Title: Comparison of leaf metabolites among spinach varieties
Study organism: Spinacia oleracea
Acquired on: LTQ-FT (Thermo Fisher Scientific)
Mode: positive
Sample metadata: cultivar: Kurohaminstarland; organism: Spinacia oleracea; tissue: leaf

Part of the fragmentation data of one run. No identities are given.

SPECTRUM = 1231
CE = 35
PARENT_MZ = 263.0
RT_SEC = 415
# Mass;Rel. Int.
88.3;5
102.3;5
130.1;12
134.3;2
145.3;3
148.1;20
172.1;8
182.2;3
185.0;1
187.2;2
199.1;8
206.2;2
210.0;3
217.1;61
227.1;20
228.1;35
245.1;100
248.3;2

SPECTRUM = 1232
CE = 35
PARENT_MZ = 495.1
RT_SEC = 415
# Mass;Rel. Int.
189.4;8
273.0;24
292.0;9
305.1;43
307.3;13
332.9;100
344.9;14
345.5;7
363.1;8
366.4;8
380.7;19
390.0;14
396.9;8
405.0;16
419.7;9
435.1;78
456.9;8
476.9;18

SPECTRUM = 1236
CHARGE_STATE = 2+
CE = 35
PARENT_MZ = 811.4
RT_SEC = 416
# Mass;Rel. Int.
666.2;10
666.9;3
680.2;40
680.9;13
722.8;11
723.4;6
727.8;6
736.9;100
737.9;4
788.5;14
793.5;9
794.2;3
1065.4;3
1066.5;6
1164.4;6
1165.5;13
1166.5;5
1222.7;6

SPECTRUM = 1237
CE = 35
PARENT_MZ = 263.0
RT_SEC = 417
# Mass;Rel. Int.
84.2;4
88.2;4
102.3;2
130.2;11
134.1;4
148.3;10
153.2;3
182.1;3
191.0;7
199.1;6
202.2;4
210.1;5
217.2;72
227.1;29
228.1;19
244.5;11
245.2;100
253.9;4

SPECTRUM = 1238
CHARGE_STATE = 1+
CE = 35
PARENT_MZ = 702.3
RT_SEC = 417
# Mass;Rel. Int.
431.0;100
447.3;8
502.7;12
529.1;28
596.8;40

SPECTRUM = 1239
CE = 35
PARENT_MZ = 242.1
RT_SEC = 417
# Mass;Rel. Int.
163.2;1
180.3;1
182.0;1
184.8;2
189.0;16
194.4;1
196.2;4
198.1;5
199.2;1
200.4;2
202.3;1
206.7;15
212.2;2
219.6;3
224.0;100
225.0;44
233.1;5
233.9;1

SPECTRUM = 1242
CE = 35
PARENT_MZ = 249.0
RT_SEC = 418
# Mass;Rel. Int.
101.3;4
115.2;46
117.1;15
132.2;6
172.5;19
173.2;100
175.0;7
189.2;3
190.9;3
193.1;4
202.4;7
208.2;3
213.2;4
221.4;3
230.2;7
231.2;14
234.3;3
239.9;4

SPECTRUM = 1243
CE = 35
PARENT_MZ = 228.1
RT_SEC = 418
# Mass;Rel. Int.
155.2;1
176.2;2
182.2;15
184.2;2
192.5;15
193.1;100
196.1;1
198.1;2
205.2;2
209.5;3
210.1;4
210.9;18
212.0;1
219.1;2

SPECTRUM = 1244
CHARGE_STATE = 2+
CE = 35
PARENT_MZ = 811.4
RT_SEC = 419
# Mass;Rel. Int.
666.4;17
671.6;4
680.2;47
681.0;17
722.8;15
723.5;6
727.8;4
736.3;20
737.0;100
737.9;4
788.5;20
793.5;9
995.5;4
1066.5;7
1164.5;10
1165.5;23
1166.5;6
1222.5;8

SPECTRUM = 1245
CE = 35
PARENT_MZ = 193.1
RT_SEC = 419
# Mass;Rel. Int.
117.1;2
121.3;2
129.1;17
133.2;2
134.2;3
137.2;2
145.2;3
146.5;30
147.1;100
151.2;6
152.1;6
163.7;2
164.4;4
165.1;12
169.9;4
175.2;22
176.2;2
184.1;3

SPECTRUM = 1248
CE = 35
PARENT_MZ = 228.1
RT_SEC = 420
# Mass;Rel. Int.
155.2;1
176.1;1
182.1;18
192.4;12
193.1;100
198.2;1
209.4;3
210.2;5
211.0;13
219.1;1

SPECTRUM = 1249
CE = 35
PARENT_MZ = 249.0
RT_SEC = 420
# Mass;Rel. Int.
101.4;2
113.3;2
114.4;5
115.2;23
117.3;6
118.3;4
132.3;5
148.2;4
173.1;100
175.1;3
189.3;3
203.1;5
210.3;4
212.3;3
213.3;5
230.6;11
231.3;10
232.3;3

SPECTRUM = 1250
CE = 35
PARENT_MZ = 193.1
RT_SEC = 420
# Mass;Rel. Int.
87.2;3
117.4;1
123.1;1
129.2;12
133.3;1
134.2;2
145.6;3
146.9;100
151.1;2
152.2;3
161.2;1
163.7;3
164.7;5
165.4;2
170.2;2
175.2;19
178.1;1
184.2;6

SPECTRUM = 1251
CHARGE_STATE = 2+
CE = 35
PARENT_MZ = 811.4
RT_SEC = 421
# Mass;Rel. Int.
666.5;11
680.2;36
681.0;13
722.8;17
736.9;100
737.9;5
788.3;14
789.2;8
793.5;6
794.4;5
1065.7;3
1066.5;8
1164.5;8
1165.5;16
1166.5;4
1221.7;5
1222.6;7
1223.5;3

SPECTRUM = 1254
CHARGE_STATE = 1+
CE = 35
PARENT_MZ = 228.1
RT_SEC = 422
# Mass;Rel. Int.
155.3;2
182.2;18
192.9;100
198.2;1
209.4;2
210.3;8
211.1;11
219.1;2

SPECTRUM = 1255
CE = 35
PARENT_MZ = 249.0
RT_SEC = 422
# Mass;Rel. Int.
101.1;6
114.6;10
115.2;21
116.6;7
117.3;12
120.3;5
172.4;10
173.1;100
175.1;10
185.2;7
193.3;5
199.8;6
203.1;4
212.1;4
230.4;12
231.2;41
232.3;5
240.3;10

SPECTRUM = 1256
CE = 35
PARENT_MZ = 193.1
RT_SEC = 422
# Mass;Rel. Int.
87.4;4
97.3;3
111.0;3
129.1;17
133.4;5
135.3;3
145.5;7
146.5;63
147.2;100
152.2;4
157.1;4
161.2;3
162.1;3
164.5;6
165.3;14
169.6;10
175.2;45
184.2;24

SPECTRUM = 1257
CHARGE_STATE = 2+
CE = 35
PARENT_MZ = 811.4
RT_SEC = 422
# Mass;Rel. Int.
308.2;4
666.3;15
680.2;52
680.9;14
723.0;20
728.1;7
736.8;100
737.5;28
788.3;17
788.9;7
793.5;13
802.5;3
1065.5;5
1066.4;8
1164.5;10
1165.5;17
1166.6;4
1222.5;10

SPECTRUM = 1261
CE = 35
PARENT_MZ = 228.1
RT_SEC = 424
# Mass;Rel. Int.
74.3;2
88.3;4
102.3;5
112.1;3
155.3;4
156.2;4
165.3;2
168.2;15
181.5;3
182.1;71
184.0;3
192.3;16
193.0;100
198.2;4
206.4;2
210.1;53
211.1;40
219.0;8

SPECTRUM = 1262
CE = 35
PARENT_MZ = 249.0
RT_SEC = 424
# Mass;Rel. Int.
101.1;4
115.2;8
120.2;12
161.3;6
173.1;27
185.2;12
199.7;8
203.1;13
204.2;6
207.0;7
212.2;12
213.2;6
214.2;12
230.2;22
231.2;100
232.1;53
234.3;4
240.1;14

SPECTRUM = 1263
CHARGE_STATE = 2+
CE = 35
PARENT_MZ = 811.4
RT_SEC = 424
# Mass;Rel. Int.
308.3;5
666.2;14
667.0;3
680.2;43
680.9;18
722.8;10
728.1;6
736.9;100
788.6;21
793.5;8
995.4;4
1065.5;3
1066.4;8
1164.6;7
1165.6;17
1166.5;4
1221.6;4
1222.6;5

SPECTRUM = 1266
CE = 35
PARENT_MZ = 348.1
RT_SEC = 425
# Mass;Rel. Int.
119.1;6
136.2;100
330.1;1

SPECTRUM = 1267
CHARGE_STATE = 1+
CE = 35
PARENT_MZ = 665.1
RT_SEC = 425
# Mass;Rel. Int.
232.1;5
233.1;6
428.0;4
429.2;6
445.1;1
524.0;46
525.1;100
530.0;1
541.9;38
542.9;99

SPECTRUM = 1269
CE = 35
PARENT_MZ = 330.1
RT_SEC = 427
# Mass;Rel. Int.
136.2;18
150.2;58
151.3;3
168.2;100
194.2;3
195.1;1
232.1;1
233.2;4
241.9;9
263.2;4
286.1;8
294.3;2
295.0;2
311.0;2
312.2;10
313.1;3
315.2;2
321.2;4

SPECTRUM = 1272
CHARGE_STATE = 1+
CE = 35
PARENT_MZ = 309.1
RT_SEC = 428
# Mass;Rel. Int.
116.2;2
117.2;1
130.3;1
144.1;3
145.1;3
162.1;30
163.2;26
179.1;95
180.1;100
233.1;8
234.2;26
246.0;1
272.9;2
290.2;1
291.1;9
292.1;3
299.8;1

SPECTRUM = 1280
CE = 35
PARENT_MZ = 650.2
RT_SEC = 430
# Mass;Rel. Int.
237.3;9
255.8;13
285.3;7
306.1;8
306.8;17
327.4;13
396.7;8
410.2;5
420.2;5
468.1;6
513.0;19
515.0;10
522.2;17
531.1;15
632.1;100
634.9;16

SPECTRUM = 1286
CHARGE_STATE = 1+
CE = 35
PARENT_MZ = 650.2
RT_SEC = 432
# Mass;Rel. Int.
215.8;4
275.1;7
301.0;10
309.3;10
351.1;3
362.2;10
460.2;11
471.8;10
486.1;11
499.3;14
513.2;52
521.0;9
522.1;24
531.2;62
575.2;11
578.2;9
632.2;100
633.1;5

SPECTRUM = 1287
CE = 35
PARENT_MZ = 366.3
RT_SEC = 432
# Mass;Rel. Int.
117.1;1
173.1;3
186.2;1
203.3;1
204.1;1
219.1;2
220.3;1
237.1;5
249.1;100
249.7;1
276.0;1
291.0;2
306.0;1
307.3;2
317.0;1
323.3;2
348.0;7
349.0;2

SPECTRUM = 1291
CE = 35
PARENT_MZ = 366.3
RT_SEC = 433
# Mass;Rel. Int.
172.7;3
173.4;3
185.2;2
203.0;2
204.2;6
219.2;1
237.1;6
248.5;17
249.2;100
276.0;2
277.5;2
291.2;2
306.0;4
331.1;2
348.1;5
354.5;2
357.1;4
359.7;3

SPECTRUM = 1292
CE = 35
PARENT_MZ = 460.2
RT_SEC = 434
# Mass;Rel. Int.
145.2;14
163.1;19
245.1;28
259.1;9
279.5;45
280.3;72
288.7;32
297.2;43
297.9;100
324.1;18
324.9;58
326.1;8
342.5;9
362.1;37
388.9;17
407.2;16
441.8;17
450.7;9

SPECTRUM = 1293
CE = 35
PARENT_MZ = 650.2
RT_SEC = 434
# Mass;Rel. Int.
314.3;26
327.2;18
384.0;16
406.2;22
438.0;28
478.1;21
487.3;35
513.2;68
514.1;14
515.2;17
521.9;37
529.8;40
531.2;23
548.0;36
575.3;22
603.9;27
615.0;29
632.2;100

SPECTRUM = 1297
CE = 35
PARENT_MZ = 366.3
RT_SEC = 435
# Mass;Rel. Int.
141.2;3
173.1;4
185.1;5
203.1;9
204.2;12
220.2;2
233.3;4
237.2;14
249.0;100
276.1;6
297.3;3
306.0;7
307.0;6
319.9;6
331.2;3
348.1;14
348.9;2
360.0;6

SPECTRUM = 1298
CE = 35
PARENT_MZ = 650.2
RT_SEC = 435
# Mass;Rel. Int.
217.3;9
265.0;13
301.1;19
327.2;27
350.1;34
391.1;22
438.1;24
446.4;47
447.3;38
460.3;35
513.0;17
531.3;97
557.3;49
614.5;7
632.1;100
636.3;20

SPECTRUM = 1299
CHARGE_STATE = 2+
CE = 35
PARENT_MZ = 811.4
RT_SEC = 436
# Mass;Rel. Int.
666.2;14
679.9;25
680.7;33
722.3;5
723.0;14
727.7;4
736.7;100
737.5;24
787.8;4
788.5;17
793.5;10
1065.4;6
1066.4;6
1164.5;10
1165.5;15
1166.6;5
1221.5;4
1222.6;6

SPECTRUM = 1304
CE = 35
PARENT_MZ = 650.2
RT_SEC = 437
# Mass;Rel. Int.
294.3;9
319.4;21
351.8;22
405.2;13
442.3;58
460.3;29
485.2;22
494.4;18
512.9;11
522.4;29
524.3;10
525.1;15
531.3;83
588.4;29
613.9;9
632.2;100
633.2;26
636.2;18

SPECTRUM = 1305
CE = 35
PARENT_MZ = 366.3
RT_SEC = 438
# Mass;Rel. Int.
116.2;5
173.1;5
185.3;6
186.3;5
203.2;7
204.0;5
220.3;4
233.1;5
237.1;17
249.1;100
262.5;4
269.2;5
276.0;5
306.0;5
322.9;7
348.0;15
349.2;4
359.9;4

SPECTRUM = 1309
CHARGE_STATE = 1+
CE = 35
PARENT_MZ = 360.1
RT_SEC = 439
# Mass;Rel. Int.
148.2;7
163.1;10
198.3;11
213.2;13
258.8;8
272.2;11
289.1;8
297.1;9
314.4;7
324.1;19
324.9;41
328.0;16
331.0;21
342.0;29
342.8;38
344.1;12
345.1;100
346.2;63

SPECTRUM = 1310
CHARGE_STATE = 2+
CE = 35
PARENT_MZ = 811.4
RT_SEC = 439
# Mass;Rel. Int.
666.3;17
680.4;68
681.4;4
722.8;21
723.5;7
727.7;3
736.7;100
737.5;30
788.5;20
793.4;4
794.0;12
1065.6;4
1066.5;6
1164.8;11
1165.6;16
1166.5;8
1221.6;5
1222.6;7

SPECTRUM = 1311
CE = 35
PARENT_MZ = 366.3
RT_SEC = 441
# Mass;Rel. Int.
172.9;5
179.2;4
185.1;6
186.0;6
203.2;15
204.2;20
220.2;5
233.1;7
237.1;26
249.1;100
276.0;7
284.6;3
291.2;6
305.9;3
307.0;7
320.9;6
348.1;5
354.5;4

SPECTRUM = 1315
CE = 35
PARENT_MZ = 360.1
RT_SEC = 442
# Mass;Rel. Int.
127.2;6
145.4;4
180.2;9
213.3;15
258.7;7
272.6;6
288.9;6
306.7;8
324.0;25
324.8;50
328.0;25
329.1;8
331.1;6
342.2;37
342.9;41
343.8;6
345.1;100
346.1;71

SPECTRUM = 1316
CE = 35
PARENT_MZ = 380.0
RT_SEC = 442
# Mass;Rel. Int.
311.9;100

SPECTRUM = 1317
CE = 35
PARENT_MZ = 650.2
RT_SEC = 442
# Mass;Rel. Int.
291.1;21
406.0;27
419.2;21
477.9;36
495.1;9
502.9;17
513.1;22
531.0;72
552.3;14
612.9;14
617.6;31
632.2;100
633.2;37

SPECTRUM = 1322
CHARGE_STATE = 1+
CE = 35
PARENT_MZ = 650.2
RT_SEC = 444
# Mass;Rel. Int.
365.2;9
418.3;27
441.9;7
513.3;26
515.9;76
522.2;11
530.9;33
613.9;31
623.4;35
632.4;100
633.3;19
650.1;26

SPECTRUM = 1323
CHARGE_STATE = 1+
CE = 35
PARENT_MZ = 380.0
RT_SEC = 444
# Mass;Rel. Int.
311.9;100

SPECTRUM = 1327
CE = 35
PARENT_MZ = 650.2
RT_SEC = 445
# Mass;Rel. Int.
398.3;38
438.2;27
442.2;47
458.3;46
477.1;45
479.2;87
522.1;27
525.4;41
592.4;60
631.9;100
633.2;30

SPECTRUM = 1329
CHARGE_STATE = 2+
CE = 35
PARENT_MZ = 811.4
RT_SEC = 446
# Mass;Rel. Int.
666.4;20
679.8;11
680.4;53
722.9;18
727.8;4
736.8;100
737.5;25
788.5;21
793.2;6
793.9;9
1065.5;3
1066.4;6
1164.7;9
1165.5;17
1166.5;5
1221.9;4
1222.6;5
1223.7;3

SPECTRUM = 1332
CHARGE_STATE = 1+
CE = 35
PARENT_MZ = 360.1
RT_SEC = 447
# Mass;Rel. Int.
127.2;8
163.2;9
185.2;8
198.2;13
213.1;13
272.2;8
288.9;17
306.9;11
324.3;40
325.0;67
328.2;32
329.2;5
331.0;17
342.0;38
342.9;64
344.0;7
345.1;100
346.1;66

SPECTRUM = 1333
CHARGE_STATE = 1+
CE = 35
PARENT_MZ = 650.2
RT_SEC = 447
# Mass;Rel. Int.
284.0;34
308.0;22
346.1;31
366.3;40
399.9;26
416.1;9
420.3;22
460.2;53
564.4;31
591.2;42
605.3;100
614.3;47
632.0;26
633.2;15

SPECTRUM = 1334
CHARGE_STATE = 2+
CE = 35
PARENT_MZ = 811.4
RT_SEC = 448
# Mass;Rel. Int.
666.1;11
666.9;5
680.2;39
681.0;9
722.8;13
723.6;3
728.1;7
736.9;100
788.3;12
788.9;6
793.9;8
1065.4;4
1066.4;6
1164.6;4
1165.5;14
1166.6;4
1221.7;3
1222.5;6

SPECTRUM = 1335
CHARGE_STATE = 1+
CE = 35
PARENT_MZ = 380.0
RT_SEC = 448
# Mass;Rel. Int.
311.9;100

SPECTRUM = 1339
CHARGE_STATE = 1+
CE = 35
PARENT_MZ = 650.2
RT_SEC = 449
# Mass;Rel. Int.
436.4;43
456.1;31
460.2;50
504.2;36
516.0;13
558.0;9
572.0;11
605.3;23
614.2;100

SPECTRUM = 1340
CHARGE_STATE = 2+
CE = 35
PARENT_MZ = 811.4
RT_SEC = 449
# Mass;Rel. Int.
666.2;18
666.9;4
680.3;57
681.0;18
722.9;24
727.6;5
736.7;100
737.5;34
788.5;24
793.2;7
793.9;5
995.5;4
1065.4;4
1066.5;10
1164.5;9
1165.5;22
1166.4;8
1222.6;7

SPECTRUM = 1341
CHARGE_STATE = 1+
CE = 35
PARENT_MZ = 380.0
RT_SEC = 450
# Mass;Rel. Int.
310.8;4
311.9;100

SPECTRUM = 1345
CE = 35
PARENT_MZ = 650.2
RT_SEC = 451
# Mass;Rel. Int.
308.2;29
346.3;21
438.1;23
460.0;12
513.3;100
618.1;77
632.2;92

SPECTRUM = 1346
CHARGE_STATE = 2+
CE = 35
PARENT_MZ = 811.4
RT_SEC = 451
# Mass;Rel. Int.
308.2;4
665.7;4
666.5;17
680.2;43
680.9;18
722.9;15
736.7;100
737.6;24
788.3;20
789.0;6
793.7;13
1065.5;6
1066.4;8
1164.5;8
1165.5;18
1166.6;6
1221.8;4
1222.6;6

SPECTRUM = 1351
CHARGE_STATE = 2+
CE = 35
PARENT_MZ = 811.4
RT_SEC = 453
# Mass;Rel. Int.
538.2;3
666.3;16
680.4;56
722.7;10
723.4;5
728.1;5
736.9;100
737.9;5
788.5;23
793.6;7
995.5;3
1065.5;4
1066.5;7
1164.7;6
1165.5;17
1166.6;5
1221.5;3
1222.6;8

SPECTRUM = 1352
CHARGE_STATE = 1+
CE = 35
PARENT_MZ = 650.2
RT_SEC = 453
# Mass;Rel. Int.
263.9;11
308.2;43
439.3;21
503.9;100

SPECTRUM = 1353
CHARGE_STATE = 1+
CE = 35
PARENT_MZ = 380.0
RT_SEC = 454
# Mass;Rel. Int.
311.9;100

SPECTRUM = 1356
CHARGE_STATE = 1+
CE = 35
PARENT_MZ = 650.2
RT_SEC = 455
# Mass;Rel. Int.
252.3;27
432.4;36
613.0;100
631.8;67
633.2;67

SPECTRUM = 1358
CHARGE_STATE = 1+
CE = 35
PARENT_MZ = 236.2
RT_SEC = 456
# Mass;Rel. Int.
86.3;100
87.3;14
118.2;2
119.3;1
166.3;3

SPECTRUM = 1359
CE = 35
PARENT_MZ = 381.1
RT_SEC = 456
# Mass;Rel. Int.
201.0;4
219.1;3
312.0;36
313.0;100
363.0;2

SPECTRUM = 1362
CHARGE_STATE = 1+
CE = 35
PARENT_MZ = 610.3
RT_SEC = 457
# Mass;Rel. Int.
195.1;14
196.1;7
236.1;7
337.3;3
365.3;7
366.2;15
368.2;5
369.3;10
397.3;55
398.3;100
435.3;5
436.2;7
437.2;9
448.2;51
449.2;91
577.3;4
578.3;34
592.2;5

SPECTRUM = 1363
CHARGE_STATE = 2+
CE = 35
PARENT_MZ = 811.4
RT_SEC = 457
# Mass;Rel. Int.
665.8;4
666.4;10
680.2;40
680.9;15
722.8;11
723.5;3
728.1;7
736.9;100
788.3;15
789.0;9
793.6;9
995.3;3
1066.4;6
1164.6;7
1165.5;15
1166.5;5
1221.7;4
1222.6;6

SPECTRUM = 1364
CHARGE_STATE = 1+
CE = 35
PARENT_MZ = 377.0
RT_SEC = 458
# Mass;Rel. Int.
308.0;32
309.0;100
359.1;1

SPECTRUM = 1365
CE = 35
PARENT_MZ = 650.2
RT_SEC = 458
# Mass;Rel. Int.
387.5;44
398.3;100
504.0;54
549.6;77
557.9;87
607.1;42

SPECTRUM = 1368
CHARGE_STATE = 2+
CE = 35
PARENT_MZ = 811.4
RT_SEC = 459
# Mass;Rel. Int.
666.2;14
666.9;7
679.8;11
680.4;54
722.9;18
728.0;6
736.4;11
737.0;100
738.0;4
788.5;20
793.7;10
1065.5;5
1066.5;7
1164.5;8
1165.5;15
1166.6;6
1221.5;4
1222.5;7

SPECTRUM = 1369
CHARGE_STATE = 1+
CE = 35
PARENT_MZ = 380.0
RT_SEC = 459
# Mass;Rel. Int.
310.0;1
311.8;100

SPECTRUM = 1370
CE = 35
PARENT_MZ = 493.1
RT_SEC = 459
# Mass;Rel. Int.
150.4;34
243.0;15
254.8;14
256.3;17
314.5;18
317.0;94
345.7;60
347.1;68
354.4;31
359.2;100
361.2;23
376.1;26
376.9;16
390.7;16
403.0;19
413.4;22
446.5;16
475.1;38

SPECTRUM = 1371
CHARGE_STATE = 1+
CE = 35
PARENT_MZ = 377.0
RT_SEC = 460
# Mass;Rel. Int.
308.1;37
308.9;100
358.9;1

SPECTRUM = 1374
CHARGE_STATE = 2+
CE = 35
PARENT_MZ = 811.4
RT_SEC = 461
# Mass;Rel. Int.
666.2;11
666.9;5
680.2;45
681.0;12
722.7;12
723.4;4
728.0;5
736.9;100
788.5;17
793.6;8
995.4;3
1065.4;4
1066.4;4
1164.5;8
1165.5;16
1166.6;5
1221.7;3
1222.5;7

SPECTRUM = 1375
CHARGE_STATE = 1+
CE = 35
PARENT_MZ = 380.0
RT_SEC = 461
# Mass;Rel. Int.
310.0;3
311.1;16
312.0;100

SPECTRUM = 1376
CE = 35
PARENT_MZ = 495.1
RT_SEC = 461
# Mass;Rel. Int.
273.0;4
289.3;10
301.4;5
306.9;6
319.1;14
320.1;3
330.1;5
333.1;18
349.2;19
354.6;6
361.1;100
362.5;5
397.1;6
405.3;9
427.5;10
451.0;19
477.0;16
478.0;12

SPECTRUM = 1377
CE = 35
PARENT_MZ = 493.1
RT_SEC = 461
# Mass;Rel. Int.
185.3;14
272.0;10
307.1;16
317.1;100
321.6;17
346.9;31
349.1;28
358.8;70
359.5;32
380.0;10
381.4;18
394.9;12
403.0;47
409.2;24
413.2;12
446.7;18
474.4;12
475.4;17

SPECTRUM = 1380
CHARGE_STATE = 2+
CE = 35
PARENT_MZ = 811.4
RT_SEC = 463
# Mass;Rel. Int.
666.2;20
667.0;4
680.2;59
680.8;11
681.5;5
722.9;11
728.0;7
736.7;100
737.5;36
788.4;20
793.7;13
995.6;4
1065.5;4
1066.4;8
1164.6;11
1165.5;21
1166.6;8
1222.6;9
